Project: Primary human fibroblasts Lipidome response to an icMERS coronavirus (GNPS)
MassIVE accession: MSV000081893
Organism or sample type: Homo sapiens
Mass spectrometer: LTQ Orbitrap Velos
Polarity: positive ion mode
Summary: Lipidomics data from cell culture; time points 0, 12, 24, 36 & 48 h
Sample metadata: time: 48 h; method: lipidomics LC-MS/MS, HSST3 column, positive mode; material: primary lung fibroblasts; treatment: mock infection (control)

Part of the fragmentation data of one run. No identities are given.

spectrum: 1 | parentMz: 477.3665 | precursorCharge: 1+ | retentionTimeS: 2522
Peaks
- 365.4527=117
- 389.4641=168
- 393.4783=122
- 403.3978=226
- 416.4268=112
- 417.4451=208
- 418.5045=90
- 419.4903=189
- 420.4246=161
- 421.3800=464
- 433.5062=98
- 441.6524=265
- 458.7690=361
- 460.4225=999
$$$$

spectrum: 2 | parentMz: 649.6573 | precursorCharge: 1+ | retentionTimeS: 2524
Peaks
- 184.1041=414
- 312.3806=999
- 338.3887=57
- 407.3938=39
- 552.3392=39
- 561.2531=49
- 589.5693=167
- 590.7486=43
- 591.6285=52
- 593.4301=138
- 604.9872=38
- 617.5960=53
- 631.5754=394
- 632.5059=147
$$$$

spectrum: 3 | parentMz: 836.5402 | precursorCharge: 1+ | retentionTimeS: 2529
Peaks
- 207.9839=49
- 356.1349=51
- 629.6372=83
- 651.5940=999
- 652.5048=46
- 653.6998=51
- 738.6379=79
- 748.7058=93
- 749.6893=564
- 776.7828=57
- 777.7183=364
- 793.6182=94
- 818.6259=114
- 819.4741=73
$$$$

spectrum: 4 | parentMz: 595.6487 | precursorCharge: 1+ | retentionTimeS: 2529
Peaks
- 95.0857=27
- 108.0441=63
- 184.0733=75
- 282.2124=28
- 315.7910=28
- 391.2838=28
- 410.0556=27
- 427.1961=34
- 483.1891=215
- 483.2648=271
- 502.0982=64
- 511.2231=75
- 539.2531=999
- 540.2495=37
$$$$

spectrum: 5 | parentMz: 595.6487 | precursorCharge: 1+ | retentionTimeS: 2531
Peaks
- 181.1293=41
- 309.3284=53
- 323.3151=44
- 463.5129=66
- 511.3510=41
- 519.4864=46
- 535.3895=93
- 536.4112=63
- 537.5331=77
- 538.6635=49
- 539.3591=999
- 540.3950=293
- 577.6138=386
- 578.5415=116
$$$$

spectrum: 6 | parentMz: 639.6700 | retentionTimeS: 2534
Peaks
- 313.3882=137
- 326.3687=507
- 391.4012=139
- 509.4591=132
- 527.5655=194
- 551.5994=120
- 554.3398=107
- 555.4868=152
- 565.5792=357
- 579.5818=513
- 581.4813=193
- 583.3586=760
- 621.5474=999
- 622.6258=337
$$$$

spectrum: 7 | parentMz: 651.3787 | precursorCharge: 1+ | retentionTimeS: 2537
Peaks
- 184.0726=79
- 483.1913=107
- 511.2216=20
- 539.2533=999
- 595.3158=532
- 651.3784=110
$$$$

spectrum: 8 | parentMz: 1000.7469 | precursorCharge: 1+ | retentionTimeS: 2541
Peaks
- 227.1488=615
- 255.2131=999
- 256.2260=28
- 271.2586=28
- 299.2485=52
- 359.2648=42
- 387.2873=61
- 909.7458=20
- 915.7118=27
- 982.8000=40
- 983.7955=200
$$$$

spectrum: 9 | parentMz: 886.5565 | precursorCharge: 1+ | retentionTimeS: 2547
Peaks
- 485.3939=493
- 509.3812=999
- 625.8092=196
- 626.7862=304
- 701.7483=490
- 703.6519=192
- 760.7010=343
- 799.7512=375
- 801.0785=282
- 826.6245=191
- 827.6980=768
- 828.7059=244
- 868.6796=689
- 869.7100=640
$$$$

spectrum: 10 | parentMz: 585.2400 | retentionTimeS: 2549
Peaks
- 211.1410=165
- 340.0215=107
- 566.4171=55
- 568.1129=999
- 569.0349=29
$$$$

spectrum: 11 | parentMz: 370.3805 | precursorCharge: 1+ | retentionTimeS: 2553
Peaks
- 97.1011=25
- 114.0909=27
- 128.1068=35
- 142.1221=35
- 277.0253=28
- 324.3597=23
- 328.0808=26
- 340.3564=30
- 342.3722=51
- 352.3564=999
$$$$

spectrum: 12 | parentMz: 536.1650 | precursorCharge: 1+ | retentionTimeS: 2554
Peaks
- 147.0652=40
- 149.0444=631
- 167.0549=178
- 221.0834=104
- 223.0627=96
- 225.0420=83
- 239.0940=76
- 281.0503=601
- 299.0609=999
- 326.9644=78
- 341.0168=72
- 344.9751=317
- 359.0274=135
- 415.0352=185
$$$$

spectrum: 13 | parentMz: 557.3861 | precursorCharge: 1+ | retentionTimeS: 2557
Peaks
- 353.2619=56
- 371.2882=63
- 445.3702=76
- 483.3738=52
- 497.4706=100
- 498.4084=52
- 499.4770=161
- 500.4943=60
- 501.3725=999
- 521.3864=87
- 538.6730=210
- 539.5122=869
- 540.3956=244
- 549.0259=118
$$$$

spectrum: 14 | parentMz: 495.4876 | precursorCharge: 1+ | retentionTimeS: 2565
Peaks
- 309.3419=235
- 337.4051=56
- 351.3583=46
- 407.2644=66
- 435.4543=268
- 436.4229=61
- 437.3835=147
- 439.3661=271
- 449.5138=52
- 453.3928=46
- 459.5280=114
- 463.4735=60
- 477.4366=999
- 478.4547=267
$$$$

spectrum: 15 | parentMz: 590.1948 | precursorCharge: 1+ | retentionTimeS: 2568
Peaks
- 485.4427=29
- 505.4576=49
- 512.4874=31
- 529.4431=75
- 530.4468=73
- 531.5783=54
- 532.4835=104
- 542.8817=29
- 553.5447=30
- 554.7463=71
- 558.5668=31
- 571.5731=264
- 572.5762=735
- 573.4562=999
$$$$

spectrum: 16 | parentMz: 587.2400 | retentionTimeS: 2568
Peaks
- 211.1603=145
- 212.2252=70
- 213.1941=28
- 340.0560=46
- 341.1567=24
- 342.0945=97
- 526.4998=24
- 527.5648=53
- 529.2811=59
- 531.4382=30
- 555.5022=28
- 568.5236=92
- 569.6869=659
- 570.3077=999
$$$$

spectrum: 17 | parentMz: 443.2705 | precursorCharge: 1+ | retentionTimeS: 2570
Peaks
- 331.2859=46
- 358.3268=66
- 385.3078=20
- 387.2748=999
- 388.2312=39
- 425.4468=115
- 426.4342=52
$$$$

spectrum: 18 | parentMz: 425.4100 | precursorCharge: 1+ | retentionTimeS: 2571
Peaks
- 141.0908=56
- 257.1873=62
- 295.2963=63
- 313.3073=69
- 337.3073=47
- 341.3771=48
- 351.3277=64
- 365.3483=191
- 366.3515=127
- 367.3565=139
- 369.2987=226
- 383.1474=65
- 407.4075=999
- 408.4689=249
$$$$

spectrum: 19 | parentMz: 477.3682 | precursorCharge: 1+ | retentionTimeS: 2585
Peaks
- 151.1564=41
- 359.3715=47
- 401.4047=48
- 403.4136=46
- 417.4540=105
- 419.4083=97
- 420.3917=61
- 421.2903=134
- 433.4550=64
- 441.3853=65
- 445.4366=38
- 458.6647=85
- 459.4819=999
- 460.3660=258
$$$$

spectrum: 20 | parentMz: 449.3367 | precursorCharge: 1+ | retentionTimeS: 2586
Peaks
- 165.1421=34
- 295.3506=33
- 321.1467=40
- 361.4031=37
- 375.4122=40
- 389.4341=91
- 393.3824=122
- 407.4683=37
- 413.4274=133
- 419.4836=44
- 430.5022=41
- 431.4588=999
- 432.3471=72
- 433.2117=52
$$$$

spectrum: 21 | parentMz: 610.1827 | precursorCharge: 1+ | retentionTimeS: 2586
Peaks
- 149.0443=158
- 167.0548=47
- 221.0834=244
- 239.0940=158
- 266.9980=33
- 281.0503=133
- 285.0087=278
- 299.0609=215
- 344.9752=44
- 355.0686=999
- 400.9833=103
- 415.0353=100
- 418.9941=71
- 489.0540=23
$$$$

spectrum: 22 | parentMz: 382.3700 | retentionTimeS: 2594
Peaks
- 111.1347=20
- 137.1439=29
- 310.3747=29
- 312.3216=30
- 322.4017=53
- 325.3116=24
- 327.2874=26
- 338.2920=22
- 347.3994=37
- 355.3069=153
- 356.3777=21
- 364.4085=999
- 365.3405=234
$$$$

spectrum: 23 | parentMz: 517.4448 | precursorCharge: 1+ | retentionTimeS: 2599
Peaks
- 251.2776=21
- 363.3497=118
- 405.4056=999
- 406.4276=27
- 445.5002=43
- 459.3938=39
- 461.3179=51
- 499.4729=135
- 500.4046=46
- 502.4974=135
$$$$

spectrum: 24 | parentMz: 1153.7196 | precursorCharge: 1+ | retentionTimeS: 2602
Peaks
- 521.8859=253
- 522.7208=232
- 792.9755=276
- 803.6599=226
- 827.9037=311
- 841.4017=310
- 845.7938=999
- 846.7517=781
- 928.4221=256
- 1002.9652=198
- 1083.6095=403
- 1095.6852=520
- 1124.7582=305
- 1135.7448=604
$$$$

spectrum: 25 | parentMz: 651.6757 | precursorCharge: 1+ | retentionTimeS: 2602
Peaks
- 106.8892=56
- 123.0412=51
- 184.0725=971
- 185.0760=170
- 326.3403=632
- 350.1479=49
- 389.1522=70
- 426.3781=60
- 483.1870=77
- 517.4246=50
- 521.6280=50
- 539.2528=999
- 594.8738=50
- 595.3146=627
$$$$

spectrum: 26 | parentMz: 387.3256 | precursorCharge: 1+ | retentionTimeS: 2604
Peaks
- 173.1363=94
- 187.1336=22
- 201.1488=999
- 201.8166=38
- 217.1973=55
- 219.1620=101
- 243.2072=115
- 331.2070=116
- 352.3955=162
- 369.4356=118
- 370.3749=307
$$$$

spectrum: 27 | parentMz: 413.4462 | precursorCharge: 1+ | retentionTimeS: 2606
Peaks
- 245.2343=95
- 255.2429=294
- 267.2825=131
- 269.3198=293
- 273.2680=89
- 287.3094=149
- 301.1180=401
- 302.1647=155
- 325.3182=91
- 353.3804=201
- 357.3455=254
- 367.4413=174
- 395.3944=999
- 396.4256=295
$$$$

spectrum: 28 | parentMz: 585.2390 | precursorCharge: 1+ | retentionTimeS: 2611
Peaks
- 211.1958=172
- 340.0834=120
- 525.4583=26
- 552.5787=63
- 553.6888=29
- 566.7511=100
- 568.1446=999
$$$$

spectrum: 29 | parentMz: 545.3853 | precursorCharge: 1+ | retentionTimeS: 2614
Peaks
- 415.2672=56
- 471.4968=177
- 482.7531=58
- 485.5174=129
- 487.4706=86
- 488.5410=175
- 489.4153=456
- 499.5630=67
- 500.5034=180
- 509.5531=60
- 513.5581=45
- 526.5073=164
- 527.5208=999
- 528.5723=149
$$$$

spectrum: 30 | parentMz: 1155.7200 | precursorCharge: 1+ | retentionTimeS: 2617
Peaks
- 466.2432=400
- 521.5214=396
- 567.4392=402
- 599.3658=334
- 799.6997=312
- 833.8180=694
- 846.5906=321
- 884.7043=413
- 904.8247=399
- 957.1653=447
- 1034.8007=471
- 1119.6428=415
- 1137.8508=689
- 1138.5581=999
$$$$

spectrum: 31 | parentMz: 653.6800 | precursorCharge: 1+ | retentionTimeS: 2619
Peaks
- 255.3083=33
- 326.3839=489
- 327.3869=999
- 328.3918=550
- 595.5163=20
- 597.3819=40
- 621.6611=21
- 635.4944=62
- 636.5683=36
$$$$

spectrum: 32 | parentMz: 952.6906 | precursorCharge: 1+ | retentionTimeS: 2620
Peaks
- 227.2199=606
- 255.2463=999
- 487.4866=28
- 515.4418=32
- 531.5199=24
- 559.5497=26
- 935.6617=248
$$$$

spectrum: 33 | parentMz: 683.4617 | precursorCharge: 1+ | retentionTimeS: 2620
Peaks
- 146.9811=69
- 252.2673=121
- 253.2709=50
- 256.2628=27
- 264.2675=999
- 265.2709=436
- 282.2781=102
- 283.2813=49
- 500.4417=387
- 504.5126=23
- 505.5148=26
- 521.5090=25
- 552.6061=30
- 624.4336=113
$$$$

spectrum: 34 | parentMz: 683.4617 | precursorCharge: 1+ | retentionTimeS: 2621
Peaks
- 264.2429=848
- 265.2176=198
- 490.5944=52
- 502.5571=999
- 503.5524=556
- 504.6066=156
- 505.6066=58
- 520.5800=307
- 521.5873=166
- 552.6815=42
- 623.6210=42
- 624.5231=758
- 665.6804=86
- 666.3701=217
$$$$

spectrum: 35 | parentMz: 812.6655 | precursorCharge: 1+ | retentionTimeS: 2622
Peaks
- 110.0210=41
- 120.9656=149
- 184.0724=483
- 185.0759=32
- 207.9971=999
- 605.5468=276
- 627.5294=105
$$$$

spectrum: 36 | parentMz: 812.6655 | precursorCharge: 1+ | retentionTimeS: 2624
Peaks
- 184.0210=27
- 207.9529=58
- 326.3372=391
- 431.3221=144
- 487.3660=999
- 488.3181=24
- 605.6152=72
- 627.6028=203
- 714.6068=38
- 725.6667=54
- 753.6471=24
- 794.7985=24
- 812.6677=46
$$$$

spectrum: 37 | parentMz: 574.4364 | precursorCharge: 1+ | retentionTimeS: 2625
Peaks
- 311.3189=238
- 337.3403=175
- 339.3703=230
- 461.5028=271
- 487.4850=681
- 490.5662=191
- 516.4551=185
- 537.6794=309
- 538.6514=266
- 539.4374=255
- 542.5154=225
- 555.6332=388
- 556.5555=999
- 557.4409=355
$$$$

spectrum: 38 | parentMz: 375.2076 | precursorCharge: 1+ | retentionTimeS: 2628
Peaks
- 263.1723=21
- 319.1842=999
- 319.9691=20
- 357.3573=70
$$$$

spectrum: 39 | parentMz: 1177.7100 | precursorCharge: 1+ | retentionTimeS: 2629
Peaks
- 723.5531=21
- 724.5577=29
- 884.6044=149
- 885.6068=448
- 886.6096=999
- 1133.7152=101
- 1159.6967=30
- 1177.7040=94
$$$$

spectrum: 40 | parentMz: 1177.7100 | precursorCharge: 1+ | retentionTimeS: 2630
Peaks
- 884.7616=160
- 885.7487=403
- 886.7212=999
- 1133.8683=22
- 1159.8270=60
$$$$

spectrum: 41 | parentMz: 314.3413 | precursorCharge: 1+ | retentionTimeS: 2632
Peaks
- 296.3603=999
- 297.2460=39
$$$$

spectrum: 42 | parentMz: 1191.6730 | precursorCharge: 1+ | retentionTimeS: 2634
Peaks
- 170.9957=58
- 201.0061=31
- 261.0272=999
- 279.0377=321
- 321.0481=136
- 380.2455=144
- 392.2457=35
- 542.2973=564
- 722.5528=35
- 884.6025=719
- 900.5774=780
- 1147.6903=123
- 1173.6682=34
- 1191.6766=143
$$$$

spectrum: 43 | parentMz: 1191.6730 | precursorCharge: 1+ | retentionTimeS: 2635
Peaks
- 542.3447=183
- 780.6339=63
- 882.6263=33
- 884.7317=421
- 900.6803=999
- 1173.8514=141
$$$$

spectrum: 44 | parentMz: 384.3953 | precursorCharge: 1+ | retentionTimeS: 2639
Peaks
- 97.1006=32
- 152.8633=23
- 166.8480=20
- 184.1668=27
- 227.1088=25
- 310.3093=771
- 323.3297=893
- 326.3392=53
- 327.3390=27
- 366.3714=999
$$$$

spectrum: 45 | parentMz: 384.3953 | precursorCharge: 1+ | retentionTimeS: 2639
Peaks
- 310.3466=116
- 323.3506=185
- 366.4325=999
- 367.3697=109
$$$$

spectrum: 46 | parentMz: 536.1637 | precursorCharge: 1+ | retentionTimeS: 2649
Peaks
- 104.1068=75
- 149.0444=522
- 167.0549=163
- 184.0726=37
- 221.0836=93
- 223.0629=108
- 239.0939=63
- 281.0504=591
- 299.0610=999
- 326.9646=52
- 341.0167=85
- 344.9752=212
- 359.0275=160
- 415.0354=471
$$$$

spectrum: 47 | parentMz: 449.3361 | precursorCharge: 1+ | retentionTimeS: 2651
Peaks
- 123.0017=36
- 151.1232=45
- 291.0843=51
- 323.3460=37
- 379.4492=40
- 389.3404=71
- 391.4228=109
- 393.3665=130
- 403.4167=38
- 405.4356=48
- 413.4551=128
- 419.4848=97
- 431.4332=999
- 432.3929=71
$$$$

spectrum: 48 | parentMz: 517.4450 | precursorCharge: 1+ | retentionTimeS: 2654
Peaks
- 363.3563=170
- 405.3403=999
- 405.9680=45
- 445.4588=50
- 502.4772=135
$$$$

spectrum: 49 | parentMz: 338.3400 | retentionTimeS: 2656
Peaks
- 97.1355=31
- 109.1452=33
- 124.9654=22
- 151.1892=31
- 170.2139=30
- 212.2544=80
- 219.2148=27
- 268.3111=83
- 302.2345=37
- 303.3424=535
- 320.3606=210
- 321.3930=999
$$$$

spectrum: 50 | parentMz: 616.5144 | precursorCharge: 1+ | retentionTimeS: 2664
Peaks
- 420.3682=93
- 475.3924=203
- 476.4180=410
- 503.5927=231
- 556.5242=163
- 557.5870=229
- 558.5690=999
- 581.4636=268
- 584.6564=106
- 597.9916=160
- 598.7340=997
- 599.6127=439
- 607.2875=104
- 608.0490=188
$$$$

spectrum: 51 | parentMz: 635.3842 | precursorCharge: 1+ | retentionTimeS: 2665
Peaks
- 401.2583=32
- 457.3305=292
- 513.3937=103
- 523.3795=48
- 579.4113=999
- 580.3229=21
- 617.6535=22
- 618.6065=23
$$$$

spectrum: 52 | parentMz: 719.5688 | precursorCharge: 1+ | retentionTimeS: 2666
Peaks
- 184.0496=739
- 184.7960=38
- 463.4802=48
- 659.6853=37
- 683.7864=21
- 701.6400=999
- 702.6670=70
$$$$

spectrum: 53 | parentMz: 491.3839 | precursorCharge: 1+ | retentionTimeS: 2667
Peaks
- 252.3082=34
- 417.4413=56
- 431.3878=144
- 433.4796=114
- 434.3753=78
- 435.3468=155
- 445.5342=41
- 447.4334=52
- 449.4036=38
- 455.4074=93
- 463.4445=32
- 473.4359=999
- 474.4377=73
- 483.0784=54
$$$$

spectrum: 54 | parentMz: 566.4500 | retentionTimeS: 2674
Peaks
- 380.4358=127
- 481.3910=97
- 489.4867=113
- 490.4814=69
- 506.5740=119
- 507.5518=177
- 508.5086=272
- 510.4542=175
- 530.6029=99
- 531.6295=154
- 536.5444=78
- 547.7115=289
- 548.5871=999
- 549.5102=507
$$$$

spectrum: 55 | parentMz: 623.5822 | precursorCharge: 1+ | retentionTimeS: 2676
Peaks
- 203.2052=61
- 267.2241=53
- 269.2183=79
- 286.2198=741
- 337.2411=999
- 339.3661=736
- 341.2715=48
- 547.5889=251
- 563.5204=145
- 565.5710=65
- 567.4521=274
- 591.5536=72
- 605.5584=380
- 606.5755=83
$$$$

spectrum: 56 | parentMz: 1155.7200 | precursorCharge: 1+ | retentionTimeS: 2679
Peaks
- 676.6208=523
- 739.7594=629
- 770.0747=694
- 800.6183=540
- 960.4918=455
- 975.6725=679
- 1044.7451=663
- 1053.8191=646
- 1063.4962=548
- 1068.1263=536
- 1070.5878=999
- 1096.0656=879
- 1111.5104=620
- 1112.8330=481
$$$$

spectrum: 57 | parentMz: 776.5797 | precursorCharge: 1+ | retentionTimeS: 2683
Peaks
- 184.0435=999
- 512.4254=26
- 591.6456=356
- 689.5853=46
- 758.6691=575
- 759.6184=62
$$$$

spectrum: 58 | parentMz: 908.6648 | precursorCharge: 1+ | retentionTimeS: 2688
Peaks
- 227.1957=649
- 227.8107=53
- 255.2718=999
- 487.4221=28
- 515.4158=29
- 531.4810=28
- 648.6447=25
- 863.0583=25
- 891.7224=289
- 908.6533=23
$$$$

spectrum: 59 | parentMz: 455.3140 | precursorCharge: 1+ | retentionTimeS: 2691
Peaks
- 155.1687=88
- 217.2066=77
- 245.2820=175
- 267.3156=121
- 315.2063=134
- 329.2822=103
- 385.3448=94
- 395.3942=103
- 397.3971=114
- 399.4655=203
- 413.4970=423
- 423.4145=105
- 437.4280=999
- 438.3517=274
$$$$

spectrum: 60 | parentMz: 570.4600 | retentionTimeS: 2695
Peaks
- 123.1165=455
- 124.1198=206
- 311.2936=43
- 312.2964=74
- 313.3000=29
- 328.3198=37
- 329.3235=72
- 330.3267=24
- 368.3512=450
- 369.3546=999
- 370.3574=536
- 395.3699=44
- 396.3735=29
- 570.4611=845
$$$$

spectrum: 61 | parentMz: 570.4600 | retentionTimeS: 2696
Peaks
- 311.3484=26
- 312.3490=33
- 328.3767=22
- 329.3664=34
- 368.4229=434
- 369.3977=999
- 370.3702=277
- 395.4774=22
- 451.4728=38
$$$$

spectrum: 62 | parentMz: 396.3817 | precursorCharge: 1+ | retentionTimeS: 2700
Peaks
- 111.0566=69
- 129.0402=89
- 268.2989=539
- 268.9152=35
- 284.3414=239
- 338.3751=183
- 340.3484=25
- 360.3467=44
- 364.3853=32
- 368.4279=68
- 378.3913=999
- 379.3802=221
$$$$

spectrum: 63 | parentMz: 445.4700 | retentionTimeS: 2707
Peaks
- 132.1035=678
- 307.2583=34
- 314.3765=999
- 315.1319=23
- 389.4011=25
- 427.4387=233
- 429.0902=288
$$$$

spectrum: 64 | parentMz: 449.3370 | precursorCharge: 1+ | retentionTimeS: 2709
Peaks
- 109.0779=30
- 123.1270=89
- 165.1570=28
- 291.3484=24
- 309.3648=25
- 323.3972=26
- 373.4522=25
- 375.3944=31
- 389.4300=64
- 393.3647=109
- 403.3966=54
- 405.4638=34
- 417.4775=66
- 431.4403=999
$$$$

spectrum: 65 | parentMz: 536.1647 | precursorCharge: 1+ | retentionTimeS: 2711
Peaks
- 104.1068=128
- 149.0445=502
- 167.0550=149
- 184.0728=62
- 221.0837=109
- 223.0629=102
- 239.0941=65
- 281.0505=581
- 299.0610=999
- 326.9653=54
- 341.0166=83
- 344.9753=219
- 359.0278=156
- 415.0356=444
$$$$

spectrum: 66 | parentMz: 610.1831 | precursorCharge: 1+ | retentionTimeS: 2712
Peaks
- 149.0444=162
- 167.0550=47
- 221.0835=250
- 225.0421=29
- 239.0941=158
- 266.9981=35
- 281.0504=120
- 285.0089=276
- 299.0609=208
- 344.9753=44
- 355.0688=999
- 400.9836=99
- 415.0353=91
- 418.9941=74
$$$$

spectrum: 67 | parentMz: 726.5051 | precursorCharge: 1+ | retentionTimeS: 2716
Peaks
- 184.0658=999
- 553.0922=31
- 585.6212=20
- 627.7039=27
- 628.6587=81
- 666.5465=161
- 667.5439=174
- 668.5652=60
- 691.6964=26
- 708.6508=73
- 709.5601=46
$$$$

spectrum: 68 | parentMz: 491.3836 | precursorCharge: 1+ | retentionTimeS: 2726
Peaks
- 123.1402=31
- 403.1981=29
- 415.3962=27
- 417.4489=113
- 431.4729=170
- 433.4827=148
- 434.4703=50
- 435.4015=83
- 445.5023=53
- 455.5141=67
- 463.5645=41
- 473.4356=999
- 474.4311=97
- 482.9988=29
$$$$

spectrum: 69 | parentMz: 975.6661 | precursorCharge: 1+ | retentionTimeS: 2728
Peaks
- 669.8261=148
- 825.7493=174
- 830.8414=191
- 855.5824=214
- 861.9166=155
- 889.5457=273
- 890.6343=649
- 903.8242=185
- 921.8458=152
- 931.7338=145
- 940.6423=185
- 943.7542=209
- 957.8093=999
- 958.9832=184
$$$$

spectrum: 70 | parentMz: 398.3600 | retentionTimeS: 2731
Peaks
- 146.0508=804
- 269.3300=28
- 326.3669=24
- 337.6913=24
- 339.3703=33
- 340.3423=23
- 356.4171=281
- 362.3767=33
- 363.2798=25
- 380.4294=999
- 381.3685=225
$$$$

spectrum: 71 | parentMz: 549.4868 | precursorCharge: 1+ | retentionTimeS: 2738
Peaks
- 211.1577=76
- 237.2418=35
- 247.1891=37
- 265.1954=127
- 321.2666=46
- 437.3068=29
- 475.5132=44
- 489.5250=98
- 491.5613=49
- 493.2960=999
- 494.3087=39
- 531.4617=412
- 532.5526=70
- 540.9280=56
$$$$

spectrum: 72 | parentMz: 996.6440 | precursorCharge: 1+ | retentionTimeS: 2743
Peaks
- 255.2307=119
- 492.4199=311
- 552.4824=120
- 632.0999=130
- 680.6107=141
- 740.5381=120
- 786.6047=124
- 816.9535=122
- 846.8324=119
- 853.5549=116
- 911.6902=356
- 916.1177=135
- 938.5426=162
- 978.8744=999
$$$$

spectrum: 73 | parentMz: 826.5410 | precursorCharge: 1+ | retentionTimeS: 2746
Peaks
- 184.0325=663
- 542.4474=114
- 641.6663=335
- 685.5547=87
- 714.6957=101
- 725.6819=87
- 739.5950=393
- 741.7742=154
- 767.6034=402
- 768.6791=133
- 792.6428=194
- 808.7068=999
- 818.1138=90
- 826.5309=878
$$$$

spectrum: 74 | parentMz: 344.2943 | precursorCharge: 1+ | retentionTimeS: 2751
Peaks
- 254.2927=999
- 326.2886=375
- 327.2311=738
$$$$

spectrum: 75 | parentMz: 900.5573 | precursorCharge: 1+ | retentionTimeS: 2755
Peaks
- 179.9082=26
- 184.0724=999
- 219.1736=107
- 227.1987=28
- 252.7247=36
- 259.0192=27
- 262.9690=28
- 309.2781=40
- 312.1013=29
- 440.1295=28
- 491.9756=30
- 507.0294=27
- 757.6183=33
- 800.0468=34
$$$$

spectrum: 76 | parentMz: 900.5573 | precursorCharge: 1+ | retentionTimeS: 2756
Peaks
- 696.6848=190
- 712.7917=191
- 715.8856=694
- 780.2626=286
- 799.7188=198
- 813.6886=231
- 815.6028=527
- 840.8115=440
- 842.6582=222
- 864.8275=235
- 868.8347=269
- 882.2455=216
- 882.8951=999
- 883.7478=498
$$$$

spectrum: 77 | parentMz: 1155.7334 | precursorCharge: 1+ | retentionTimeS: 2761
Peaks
- 359.4335=780
- 761.4379=855
- 769.7938=999
- 807.5179=860
- 827.4927=625
- 837.5897=741
- 851.8517=717
- 872.6888=642
- 917.7111=778
- 1057.7197=744
- 1106.0579=878
- 1119.9202=660
- 1127.1628=704
- 1137.8884=927
$$$$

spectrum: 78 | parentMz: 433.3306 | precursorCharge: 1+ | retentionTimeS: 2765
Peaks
- 85.0744=190
- 99.0350=108
- 127.0580=447
- 141.0369=542
- 149.0001=110
- 195.0511=165
- 275.0640=940
- 289.0880=999
- 293.1308=253
- 307.2160=232
- 320.9418=277
- 322.8784=195
- 415.3815=280
- 416.2556=73
$$$$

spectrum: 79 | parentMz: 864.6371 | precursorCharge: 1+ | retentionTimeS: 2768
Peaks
- 227.1988=660
- 255.2634=999
- 463.2854=131
- 487.4466=43
- 509.3134=310
- 515.5249=34
- 540.5940=36
- 805.6213=33
- 846.7780=91
- 847.6926=326
$$$$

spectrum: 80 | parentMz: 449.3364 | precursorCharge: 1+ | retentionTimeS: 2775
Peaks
- 109.0780=33
- 123.0760=40
- 125.1609=23
- 151.1004=50
- 165.0897=46
- 291.3055=28
- 389.4655=50
- 391.4373=139
- 393.3208=58
- 417.5054=37
- 419.4123=32
- 430.6743=54
- 431.4999=999
- 432.3937=60
$$$$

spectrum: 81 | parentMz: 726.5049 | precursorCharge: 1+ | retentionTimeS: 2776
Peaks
- 184.0537=999
- 184.8037=26
- 553.0587=20
- 627.7036=28
- 628.6753=41
- 665.8392=22
- 666.5955=146
- 667.5756=100
- 707.8241=28
- 708.7041=81
- 709.6345=36
$$$$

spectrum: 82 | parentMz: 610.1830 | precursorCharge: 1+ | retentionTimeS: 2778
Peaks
- 149.0443=498
- 167.0549=137
- 221.0834=507
- 227.1993=83
- 239.0939=322
- 266.9980=129
- 281.0502=277
- 283.2618=88
- 285.0087=999
- 299.0608=471
- 344.9753=174
- 355.0685=721
- 400.9833=252
- 418.9939=175
$$$$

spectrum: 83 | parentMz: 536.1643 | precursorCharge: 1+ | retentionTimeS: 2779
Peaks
- 104.1067=57
- 149.0444=519
- 167.0550=140
- 221.0837=99
- 223.0630=93
- 225.0420=39
- 239.0941=68
- 281.0504=599
- 299.0610=999
- 326.9648=47
- 341.0167=84
- 344.9752=195
- 359.0276=158
- 415.0354=457
$$$$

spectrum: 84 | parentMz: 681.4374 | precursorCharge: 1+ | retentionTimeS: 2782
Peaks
- 109.1009=28
- 123.0415=25
- 133.0861=29
- 146.9820=57
- 161.0953=22
- 184.0727=999
- 185.0760=95
- 227.1991=36
- 281.2456=29
- 363.1726=89
- 378.2988=22
- 556.4679=517
- 557.4709=405
- 565.4764=21
$$$$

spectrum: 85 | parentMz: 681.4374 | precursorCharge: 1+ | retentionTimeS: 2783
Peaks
- 184.0036=262
- 475.2643=103
- 556.5350=999
- 557.5586=606
- 569.5977=138
- 593.4869=99
- 605.7707=117
- 621.5984=184
- 623.5894=150
- 625.5322=295
- 662.5748=185
- 663.5641=728
- 664.7029=339
- 673.0255=133
$$$$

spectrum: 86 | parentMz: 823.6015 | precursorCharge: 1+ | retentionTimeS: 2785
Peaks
- 283.2546=67
- 284.1865=131
- 340.3638=570
- 402.2451=155
- 422.4757=28
- 540.6060=24
- 567.4728=90
- 583.6424=44
- 623.6163=999
- 649.6682=34
- 705.6848=206
- 723.7108=197
- 805.7092=35
$$$$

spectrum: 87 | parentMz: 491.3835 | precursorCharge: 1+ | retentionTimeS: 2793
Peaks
- 151.1954=29
- 291.3119=24
- 347.3888=27
- 391.4807=34
- 403.4497=48
- 405.4095=31
- 417.3765=60
- 431.4544=270
- 433.4398=118
- 435.5154=66
- 445.5457=69
- 459.3921=59
- 473.4865=999
- 474.4182=103
$$$$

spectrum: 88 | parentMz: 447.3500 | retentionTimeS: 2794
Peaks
- 85.0912=156
- 99.0433=74
- 132.0685=90
- 141.0744=493
- 149.0021=59
- 167.1485=84
- 289.1597=743
- 307.2000=999
- 316.3699=100
- 389.4680=79
- 391.4691=53
- 429.4712=642
- 430.4496=67
- 431.1467=377
$$$$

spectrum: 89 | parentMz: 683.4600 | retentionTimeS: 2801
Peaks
- 314.3573=176
- 370.4240=379
- 371.2187=85
- 552.6907=999
- 585.5976=80
- 609.1785=132
- 622.8776=85
- 623.6578=181
- 624.5984=161
- 625.6781=145
- 639.3896=111
- 664.7108=176
- 665.6081=548
- 666.5920=224
$$$$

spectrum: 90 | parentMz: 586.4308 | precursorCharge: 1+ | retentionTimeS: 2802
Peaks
- 454.5227=54
- 455.3960=77
- 474.4393=235
- 526.6279=62
- 528.5292=72
- 529.5042=72
- 530.5204=127
- 540.6511=64
- 544.5303=67
- 550.3827=105
- 551.5157=95
- 554.4807=147
- 568.4721=999
- 569.4446=480
$$$$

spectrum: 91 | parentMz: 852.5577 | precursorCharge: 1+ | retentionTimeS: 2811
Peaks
- 184.0681=136
- 286.9738=661
- 667.6936=125
- 703.1747=165
- 765.6346=999
- 767.6348=116
- 776.6677=128
- 793.7179=341
- 794.7544=118
- 816.6914=110
- 818.7517=162
- 834.8625=961
- 835.8530=153
- 840.8826=100
$$$$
